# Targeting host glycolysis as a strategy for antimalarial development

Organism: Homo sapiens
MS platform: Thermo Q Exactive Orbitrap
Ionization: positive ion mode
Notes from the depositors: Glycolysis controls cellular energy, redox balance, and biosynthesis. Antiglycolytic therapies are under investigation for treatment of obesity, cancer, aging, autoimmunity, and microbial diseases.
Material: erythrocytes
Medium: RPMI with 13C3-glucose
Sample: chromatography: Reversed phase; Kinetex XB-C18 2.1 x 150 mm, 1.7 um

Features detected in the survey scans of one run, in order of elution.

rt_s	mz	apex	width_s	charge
57	256.984	8.9e4	3	-
58	233.969	2.0e5	5	-
58	89.524	1.9e5	8	-
58	208.955	1.7e5	3	-
58	196.878	1.6e5	9	-
58	180.904	1.2e5	7	-
58	159.150	1.0e5	7	-
58	213.110	8.5e4	9	-
58	252.164	1.9e5	9	-
58	74.033	1.5e5	7	-
58	93.603	1.3e5	6	-
58	142.035	1.1e5	5	-
58	117.075	9.1e4	7	-
58	102.116	7.6e4	3	-
59	156.014	3.1e5	5	-
59	132.999	3.0e5	5	-
59	213.146	2.3e5	14	-
59	168.445	2.2e5	6	-
59	74.532	1.9e5	7	-
59	81.522	1.8e5	9	-
59	77.009	1.7e5	7	-
59	238.842	1.6e5	7	-
59	84.039	1.6e5	7	-
59	68.983	1.6e5	5	-
59	245.234	1.5e5	5	-
59	85.090	1.5e5	7	-
59	71.532	1.4e5	5	-
59	223.989	1.3e5	4	-
59	240.839	1.3e5	5	-
59	98.551	1.0e5	5	-
59	137.012	7.8e4	4	-
59	273.168	7.6e4	3	-
59	256.813	2.7e5	7	-
59	80.035	2.3e5	7	-
59	278.890	2.1e5	5	-
59	294.864	1.9e5	5	-
59	310.838	1.9e5	5	-
59	188.023	1.8e5	7	-
59	201.072	1.8e5	9	-
59	204.221	1.5e5	5	-
59	312.835	1.3e5	3	-
59	265.016	1.3e5	4	-
59	446.813	1.3e5	4	-
59	268.961	1.3e5	3	-
59	362.851	1.2e5	5	-
59	414.216	1.2e5	11	-
59	346.877	1.2e5	5	-
59	262.914	1.1e5	7	-
59	280.887	1.1e5	3	-
59	334.912	1.1e5	3	-
59	296.861	1.1e5	3	-
59	174.025	1.0e5	5	-
59	448.810	8.3e4	3	-
59	269.173	8.0e4	5	-
59	212.852	7.6e4	6	-
59	74.035	7.5e4	4	-
60	169.046	2.8e5	7	-
60	123.595	1.8e5	12	-
60	164.067	1.7e5	8	-
60	216.923	1.7e5	7	-
60	223.054	1.5e5	4	-
60	318.938	1.2e5	3	-
60	192.062	1.2e5	5	-
60	514.801	8.0e4	3	-
61	220.931	1.6e5	7	-
61	430.839	1.2e5	5	-
61	374.878	1.0e5	5	-
61	390.851	9.8e4	5	-
61	388.854	3.1e5	7	-
61	356.906	2.8e5	7	-
61	424.894	2.0e5	5	-
61	238.903	1.7e5	5	-
61	508.856	1.6e5	5	-
61	540.805	1.3e5	5	-
61	340.932	1.3e5	4	-
61	458.839	1.2e5	5	-
61	676.779	1.0e5	3	-
61	576.843	1.0e5	3	-
62	148.116	1.0e5	8	-
63	185.042	1.0e5	7	-
63	79.991	1.0e5	6	-
63	476.750	9.1e4	6	-
63	604.782	2.6e5	6	-
63	688.743	2.5e5	6	-
63	329.010	2.5e5	6	-
63	153.100	2.2e5	10	-
63	169.095	2.1e5	9	-
63	472.816	2.0e5	6	-
63	524.830	1.8e5	5	-
63	520.821	1.7e5	5	-
63	138.032	1.7e5	11	-
63	690.741	1.7e5	5	-
63	187.073	1.6e5	10	-
63	856.666	1.6e5	5	-
63	200.041	1.5e5	8	-
63	368.872	1.4e5	5	-
63	824.717	1.4e5	3	-
63	150.977	1.4e5	7	-
63	592.817	1.3e5	4	-
63	336.844	1.3e5	5	-
63	606.780	1.3e5	3	-
63	608.792	1.3e5	5	-
63	261.023	1.2e5	3	-
63	842.690	1.1e5	3	-
63	211.007	1.0e5	3	-
63	474.814	8.6e4	4	-
64	766.759	3.1e5	5	-
64	502.752	3.1e5	7	-
64	402.817	3.0e5	7	-
64	432.768	3.0e5	6	-
64	746.695	3.0e5	5	-
64	704.717	2.9e5	6	-
64	234.894	2.9e5	9	-
64	664.731	2.8e5	5	-
64	223.025	2.8e5	6	-
64	814.682	2.8e5	6	-
64	470.805	2.7e5	7	-
64	483.076	2.7e5	7	-
64	772.704	2.6e5	5	-
64	116.891	2.6e5	11	-
64	554.766	2.6e5	7	-
64	570.740	2.6e5	5	-
64	229.120	2.5e5	10	-
64	720.691	2.4e5	5	-
64	732.719	2.4e5	6	-
64	850.721	2.4e5	5	-
64	278.870	2.4e5	6	-
64	245.115	2.4e5	12	-
64	596.744	2.3e5	5	-
64	788.679	2.3e5	5	-
64	706.715	2.3e5	5	-
64	866.695	2.2e5	5	-
64	294.844	2.2e5	5	-
64	328.885	2.1e5	6	-
64	722.689	2.1e5	4	-
64	548.822	2.1e5	5	-
64	360.958	2.1e5	5	-
64	622.754	2.1e5	5	-
64	882.669	2.0e5	4	-
64	790.676	2.0e5	5	-
64	325.178	2.0e5	10	-
64	700.770	2.0e5	5	-
64	748.693	2.0e5	4	-
64	434.765	2.0e5	7	-
64	516.729	1.9e5	5	-
64	756.731	1.9e5	5	-
64	374.808	1.8e5	4	-
64	166.951	1.8e5	7	-
64	464.860	1.8e5	6	-
64	800.707	1.8e5	5	-
64	177.089	1.8e5	8	-
64	332.832	1.8e5	7	-
64	538.793	1.8e5	6	-
64	784.732	1.8e5	5	-
64	514.876	1.8e5	5	-
64	386.843	1.7e5	5	-
64	654.702	1.7e5	5	-
64	840.691	1.7e5	5	-
64	774.703	1.7e5	5	-
64	750.785	1.7e5	5	-
64	672.769	1.7e5	5	-
64	834.747	1.6e5	3	-
64	586.714	1.6e5	4	-
64	680.706	1.6e5	5	-
64	666.824	1.6e5	3	-
64	804.653	1.6e5	4	-
64	806.651	1.5e5	4	-
64	348.806	1.5e5	5	-
64	454.830	1.5e5	5	-
64	736.665	1.5e5	4	-
64	316.858	1.4e5	7	-
64	738.663	1.4e5	4	-
64	740.756	1.4e5	3	-
64	196.857	1.4e5	5	-
64	830.657	1.4e5	5	-
64	165.089	1.4e5	7	-
64	276.997	1.3e5	5	-
64	219.083	1.3e5	7	-
64	362.927	1.3e5	3	-
64	616.809	1.3e5	4	-
64	758.729	1.3e5	3	-
64	176.936	1.3e5	5	-
64	858.665	1.3e5	4	-
64	436.859	1.2e5	4	-
64	518.727	1.2e5	3	-
64	764.670	1.1e5	4	-
64	874.639	1.1e5	3	-
64	588.808	1.1e5	3	-
64	694.686	1.1e5	3	-
64	768.758	1.0e5	3	-
64	668.678	9.1e4	3	-
64	183.074	8.9e4	5	-
65	528.756	2.9e5	5	-
65	678.707	2.7e5	5	-
65	632.783	2.7e5	5	-
65	200.085	2.6e5	4	-
65	638.728	2.5e5	6	-
65	652.704	2.2e5	5	-
65	197.101	2.2e5	9	-
65	716.745	2.1e5	6	-
65	126.921	2.1e5	6	-
65	458.769	2.0e5	5	-
65	816.682	1.7e5	5	-
65	351.100	1.5e5	11	-
65	610.722	1.5e5	6	-
65	868.695	1.1e5	3	-
65	584.717	2.0e5	5	-
65	201.089	1.6e5	11	-
65	106.027	1.4e5	10	-
66	251.031	2.3e5	6	-
66	359.000	2.2e5	5	-
66	108.949	2.2e5	7	-
66	122.930	2.0e5	5	-
66	231.989	1.9e5	6	-
66	608.887	1.8e5	3	-
66	181.073	1.7e5	3	-
66	255.063	1.6e5	11	-
66	284.137	1.1e5	4	-
67	838.852	3.0e5	3	-
67	718.851	3.0e5	3	-
67	704.875	2.9e5	3	-
67	171.053	2.9e5	7	-
67	722.943	2.8e5	3	-
67	566.902	2.7e5	3	-
67	237.147	2.7e5	14	-
67	374.974	2.6e5	4	-
67	388.950	2.6e5	3	-
67	806.903	2.5e5	3	-
67	786.838	2.4e5	3	-
67	220.106	2.4e5	5	-
67	676.874	2.3e5	3	-
67	249.052	2.3e5	11	-
67	178.059	2.1e5	8	-
67	638.982	2.1e5	3	-
67	442.961	2.0e5	3	-
67	487.033	2.0e5	3	-
67	660.901	1.9e5	3	-
67	458.935	1.8e5	4	-
67	231.100	1.8e5	10	-
67	540.899	1.7e5	3	-
67	194.033	1.7e5	6	-
67	576.939	1.5e5	3	-
67	390.948	1.5e5	3	-
67	526.923	1.5e5	3	-
67	122.929	1.5e5	8	-
67	167.079	1.1e5	8	-
67	253.120	2.8e5	11	-
67	524.926	2.7e5	3	-
67	99.093	2.5e5	4	-
67	661.058	2.4e5	3	-
67	592.913	2.3e5	3	-
67	675.034	2.1e5	3	-
67	508.952	2.0e5	3	-
67	636.888	1.9e5	3	-
67	588.966	1.7e5	3	-
67	285.147	1.4e5	10	-
67	309.204	1.1e5	6	-
67	265.120	9.4e4	4	-
68	302.115	2.7e5	4	-
69	65.271	2.3e5	4	-
69	157.134	2.7e5	6	-
69	237.091	2.7e5	3	-
69	297.022	2.7e5	4	-
69	392.158	2.4e5	3	-
69	369.217	2.4e5	3	-
70	177.055	2.8e5	4	-
70	100.511	2.8e5	4	-
70	457.169	2.7e5	4	-
70	127.076	2.3e5	4	-
70	309.130	2.1e5	3	-
71	229.089	2.8e5	4	-
71	111.021	2.2e5	4	-
71	223.097	1.7e5	3	-
71	321.100	1.6e5	3	-
71	496.178	1.6e5	3	-
71	391.285	1.3e5	3	-
71	230.567	3.1e5	3	-
71	101.080	3.0e5	4	-
71	73.066	2.9e5	4	-
71	115.051	2.6e5	4	-
71	121.029	2.4e5	4	-
71	239.553	1.9e5	3	-
71	157.123	1.7e5	3	-
72	129.103	3.0e5	4	-
72	235.206	2.8e5	4	-
72	229.063	2.6e5	3	-
72	169.122	2.4e5	3	-
72	99.081	2.3e5	3	-
72	95.086	2.2e5	4	-
72	155.107	2.0e5	3	-
72	139.039	1.9e5	3	-
72	161.096	1.8e5	3	-
72	535.120	1.8e5	3	-
72	87.045	2.8e5	4	-
72	216.123	2.7e5	3	-
72	113.060	2.5e5	4	-
72	111.081	1.8e5	4	-
84	215.958	2.1e5	6	-
85	138.018	2.1e5	6	-
87	117.103	2.0e5	4	-
87	271.967	1.9e5	11	-
89	303.953	1.8e5	8	-
89	219.048	1.4e5	9	-
91	274.103	3.1e5	4	-
92	250.210	1.0e5	4	-
92	213.915	3.1e5	9	-
92	210.116	1.6e5	9	-
93	79.058	2.9e5	7	-
93	299.962	1.5e5	5	-
94	65.002	2.9e5	4	-
94	157.044	3.1e5	8	-
94	170.918	1.2e5	9	-
95	688.456	2.6e5	4	-
95	272.192	9.3e4	4	-
96	193.954	1.3e5	6	-
97	757.201	1.2e5	4	-
97	152.071	1.2e5	4	-
97	221.973	1.1e5	5	-
97	137.046	1.0e5	4	-
97	73.066	2.5e5	3	-
97	152.952	2.4e5	3	-
98	127.514	2.7e5	9	-
98	237.960	1.2e5	9	-
98	209.944	8.6e4	23	-
98	139.054	8.4e4	5	-
99	841.167	2.8e5	4	-
99	124.040	2.7e5	6	-
99	132.077	1.2e5	18	-
99	445.120	9.8e4	9	-
99	209.965	9.2e4	5	-
100	191.049	2.7e5	4	-
101	203.931	3.1e5	8	-
101	335.955	2.5e5	4	-
101	324.403	1.2e5	12	-
101	352.055	1.1e5	8	-
101	229.947	7.6e4	8	-
102	162.022	2.4e5	6	-
102	424.052	2.2e5	8	-
102	185.920	1.4e5	14	-
102	232.956	1.3e5	8	-
102	72.082	1.0e5	5	-
102	419.316	9.9e4	13	-
102	637.157	8.9e4	4	-
102	841.280	2.7e5	7	-
102	841.446	2.4e5	9	-
102	208.981	1.2e5	9	-
102	72.082	5.8e4	3	-
103	364.011	2.0e5	4	-
103	180.947	1.3e5	17	-
103	225.011	1.0e5	12	-
103	142.087	9.1e4	9	-
104	890.765	2.8e5	6	-
104	315.007	1.1e5	11	-
104	147.044	6.9e4	8	-
104	308.109	2.2e5	5	-
104	616.178	1.8e5	9	-
104	147.076	9.6e4	11	-
104	399.988	9.2e4	5	-
104	270.980	7.1e4	4	-
105	250.210	2.4e5	3	-
105	439.017	2.1e5	12	-
105	76.023	2.0e5	9	-
106	174.992	2.9e5	3	-
106	155.107	2.4e5	6	-
106	185.965	2.4e5	26	-
106	664.117	1.6e5	8	-
106	189.124	8.1e4	11	-
107	165.938	2.7e5	8	-
107	797.056	2.3e5	11	-
107	257.941	1.8e5	8	-
107	432.956	1.1e5	10	-
107	166.946	9.8e4	6	-
107	198.957	7.1e4	16	-
107	757.302	3.0e5	9	-
107	721.288	1.8e5	4	-
108	90.092	2.2e5	12	-
108	398.976	7.7e4	8	-
109	688.503	1.7e5	6	-
109	135.927	1.7e5	6	-
109	192.959	1.5e5	8	-
109	137.133	2.0e5	3	-
109	332.562	1.9e5	9	-
109	222.113	1.9e5	5	-
109	722.672	1.5e5	5	-
109	139.076	8.5e4	4	-
109	294.264	6.8e4	4	-
110	236.992	2.8e5	4	-
110	152.074	2.7e5	31	-
110	141.102	1.8e5	3	-
110	144.081	5.8e4	4	-
110	247.206	5.7e4	4	-
111	122.060	2.2e5	13	-
111	230.983	2.1e5	13	-
111	138.000	1.5e5	4	-
111	112.076	1.3e5	12	-
111	421.318	1.3e5	12	-
111	297.083	7.3e4	4	-
112	757.250	2.2e5	7	-
112	251.070	2.2e5	17	-
112	79.048	1.9e5	18	-
